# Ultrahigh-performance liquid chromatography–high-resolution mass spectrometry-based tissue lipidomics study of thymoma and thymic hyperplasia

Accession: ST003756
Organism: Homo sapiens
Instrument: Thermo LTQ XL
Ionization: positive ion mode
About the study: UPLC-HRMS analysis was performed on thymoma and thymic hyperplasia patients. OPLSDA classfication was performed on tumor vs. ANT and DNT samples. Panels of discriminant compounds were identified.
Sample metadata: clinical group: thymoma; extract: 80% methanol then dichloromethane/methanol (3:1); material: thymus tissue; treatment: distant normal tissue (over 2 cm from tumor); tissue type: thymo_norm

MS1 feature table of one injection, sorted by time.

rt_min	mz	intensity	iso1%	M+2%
12.22	198.690	4.3e3	-	-
12.22	794.747	3.0e3	-	-
12.26	143.154	1.1e4	-	-
12.26	594.579	3.6e3	-	-
12.28	331.339	5.0e3	-	-
12.30	626.569	5.6e3	53	-
12.30	152.070	3.1e3	-	-
12.32	646.611	1.2e4	40	-
12.34	123.055	4.6e4	-	-
12.36	624.553	5.6e3	-	-
12.36	139.050	5.0e3	-	-
12.36	643.632	3.8e3	-	-
12.36	598.537	3.5e3	-	-
12.36	741.198	2.9e3	-	-
12.36	908.254	2.7e3	58	-
12.37	113.070	7.5e3	-	-
12.39	113.107	4.5e4	-	-
12.45	115.122	3.7e4	-	-
12.45	652.585	9.6e3	41	-
12.45	625.557	3.0e3	-	-
12.47	195.122	2.0e4	-	-
12.47	686.204	3.6e3	-	-
12.47	180.101	3.1e3	-	-
12.47	158.081	2.7e3	-	-
12.51	104.106	2.5e4	-	-
12.51	1102.778	3.7e3	107	-
12.53	620.595	8.2e3	48	13
12.53	100.075	5.2e3	-	-
12.53	149.128	2.9e3	-	-
12.55	680.580	8.2e3	34	-
12.55	741.198	2.7e3	122	-
12.56	112.050	3.8e3	-	-
12.62	130.158	2.7e4	-	-
12.62	196.806	5.1e3	-	-
12.62	352.247	2.7e3	-	-
12.64	117.138	5.0e4	-	-
12.64	610.622	1.5e4	33	-
12.64	565.564	6.7e3	33	-
12.64	198.687	3.3e3	-	-
12.64	344.227	2.7e3	-	-
12.64	273.253	2.5e3	-	-
12.66	599.577	3.2e3	-	-
12.68	118.122	4.3e3	-	-
12.72	776.613	1.1e4	56	-
12.75	196.806	5.5e3	-	-
12.75	768.550	2.6e3	45	-
12.77	114.091	8.5e3	-	-
12.87	706.595	3.9e3	-	-
12.91	141.113	1.8e4	-	-
12.91	802.628	3.2e3	-	-
12.91	198.689	2.9e3	-	-
12.93	1080.764	3.7e3	111	-
12.95	236.112	2.6e3	-	-
13.04	176.106	3.1e3	-	-
13.06	117.138	4.6e4	-	-
13.06	103.122	3.4e4	-	-
13.06	716.615	3.0e3	45	-
13.08	171.149	4.7e4	-	-
13.08	113.107	4.3e4	-	-
13.10	196.808	6.2e3	-	-
13.10	680.579	4.9e3	-	-
13.17	131.117	3.6e3	-	-
13.17	1060.256	2.6e3	-	-
13.19	196.805	5.0e3	-	-
13.21	799.665	1.7e4	50	12
13.21	668.652	4.2e3	-	-
13.23	761.649	3.0e3	-	-
13.25	831.691	2.6e3	-	-
13.29	1058.752	4.3e3	109	-
13.29	760.181	2.5e3	-	-
13.32	760.282	3.0e3	-	-
13.36	732.612	7.8e3	44	-
13.40	758.247	2.2e4	60	50
13.40	758.194	1.6e4	-	-
13.40	759.200	1.6e4	66	-
13.40	759.186	1.3e4	72	-
13.40	810.230	6.6e3	-	-
13.40	273.493	4.3e3	-	-
13.42	758.264	1.2e4	-	-
13.42	758.277	5.9e3	71	84
13.42	760.159	4.4e3	57	-
13.42	758.135	3.7e3	-	-
13.43	814.281	1.3e4	65	47
13.43	809.229	1.1e4	25	38
13.43	198.693	5.3e3	-	-
13.43	189.558	4.2e3	-	-
13.43	794.760	2.9e3	-	-
13.43	965.850	2.9e3	-	-
13.43	120.065	2.7e3	-	-
13.43	138.091	2.6e3	-	-
13.45	759.290	5.7e3	-	-
13.45	759.149	5.1e3	77	-
13.45	759.160	4.9e3	-	-
13.45	760.288	4.6e3	50	-
13.45	189.808	3.4e3	-	-
13.45	759.323	3.1e3	-	-
13.45	759.113	3.1e3	-	-
13.45	785.229	3.0e3	-	-
13.45	149.128	3.0e3	-	-
13.45	765.209	2.9e3	-	-
13.47	773.650	2.7e4	40	-
13.47	761.256	4.4e3	-	-
13.47	761.194	4.1e3	-	-
13.47	166.086	3.5e3	-	-
13.49	758.352	3.4e3	-	-
13.49	758.125	3.0e3	-	-
13.49	759.315	2.7e3	-	-
13.50	758.290	7.1e3	-	-
13.50	758.160	6.4e3	-	-
13.50	1059.756	3.3e3	-	-
13.52	196.806	8.0e3	-	-
13.52	116.081	5.3e3	-	-
13.52	273.493	4.7e3	-	-
13.52	198.690	4.3e3	-	-
13.54	139.050	5.1e3	-	-
13.56	157.133	3.3e3	-	-
13.56	760.274	2.7e3	-	-
13.61	611.182	3.3e3	-	-
13.63	460.267	9.5e3	-	-
13.63	758.194	4.6e3	-	-
13.63	802.628	4.1e3	-	-
13.72	115.122	3.7e4	-	-
13.74	1036.738	6.0e3	115	-
13.78	591.493	4.9e3	-	-
13.80	799.667	4.6e4	39	-
13.80	586.538	2.1e4	30	-
13.81	614.570	5.5e4	28	5
13.81	748.619	2.3e4	38	12
13.85	530.345	2.1e4	-	-
13.85	801.672	4.2e3	-	-
13.89	690.601	2.2e4	37	8
13.89	792.668	9.5e3	55	-
13.89	782.602	3.4e3	47	-
13.89	639.475	2.8e3	-	-
13.91	662.570	2.9e4	34	-
13.91	762.598	6.9e3	-	-
13.91	762.226	2.8e3	-	-
13.91	461.270	2.7e3	-	-
13.92	740.617	4.2e3	-	-
13.92	429.307	2.5e3	-	-
13.94	774.635	1.9e4	43	-
13.94	617.509	1.9e4	31	-
13.94	665.490	7.3e3	35	-
13.94	799.469	3.2e3	-	-
13.96	764.636	6.5e3	49	-
13.96	819.687	4.8e3	-	-
13.96	633.484	4.7e3	55	-
13.96	627.635	2.7e3	-	-
13.98	818.587	2.5e3	-	-
14.00	1014.725	9.7e3	122	-
14.00	790.652	6.9e3	37	-
14.00	790.556	3.1e3	-	-
14.02	603.528	3.8e3	-	-
14.02	314.268	3.2e3	-	-
14.03	531.349	6.5e3	-	-
14.03	691.506	5.5e3	44	-
14.03	368.424	3.7e3	-	-
14.03	766.633	2.9e3	-	-
14.05	437.344	2.2e4	-	-
14.05	643.525	1.8e4	42	-
14.05	634.611	1.1e4	39	-
14.05	818.683	9.9e3	-	-
14.05	196.806	6.9e3	-	-
14.05	659.498	5.6e3	-	-
14.05	198.692	4.0e3	-	-
14.05	992.807	2.9e3	-	-
14.05	552.568	2.7e3	-	-
14.05	146.081	2.6e3	-	-
14.07	964.778	3.2e3	-	-
14.09	992.713	1.2e4	127	-
14.09	385.349	8.8e3	-	-
14.09	682.360	2.7e3	-	-
14.10	430.407	1.5e4	-	-
14.10	949.786	6.4e3	64	-
14.10	457.434	3.8e3	-	-
14.10	760.582	2.7e3	-	-
14.12	464.371	5.3e3	-	-
14.14	517.427	6.2e3	-	-
14.14	994.219	3.7e3	-	-
14.14	794.648	3.0e3	-	-
14.16	623.643	2.2e4	45	-
14.16	796.663	2.7e3	-	-
14.18	692.616	1.4e4	32	-
14.18	1108.767	7.2e3	70	32
14.18	312.362	2.8e3	-	-
14.18	149.128	2.5e3	-	-
14.19	664.585	1.7e4	49	-
14.21	516.424	2.3e4	-	-
14.21	970.700	1.3e4	103	-
14.21	151.096	9.4e3	-	-
14.21	112.050	3.1e3	-	-
14.21	638.587	2.6e3	-	-
14.23	972.203	4.7e3	-	-
14.23	438.347	3.0e3	-	-
14.23	174.127	3.0e3	-	-
14.23	682.484	2.8e3	-	-
14.23	850.709	2.6e3	-	-
14.25	738.621	3.9e3	-	-
14.26	716.638	3.0e4	40	-
14.26	813.721	1.2e4	44	-
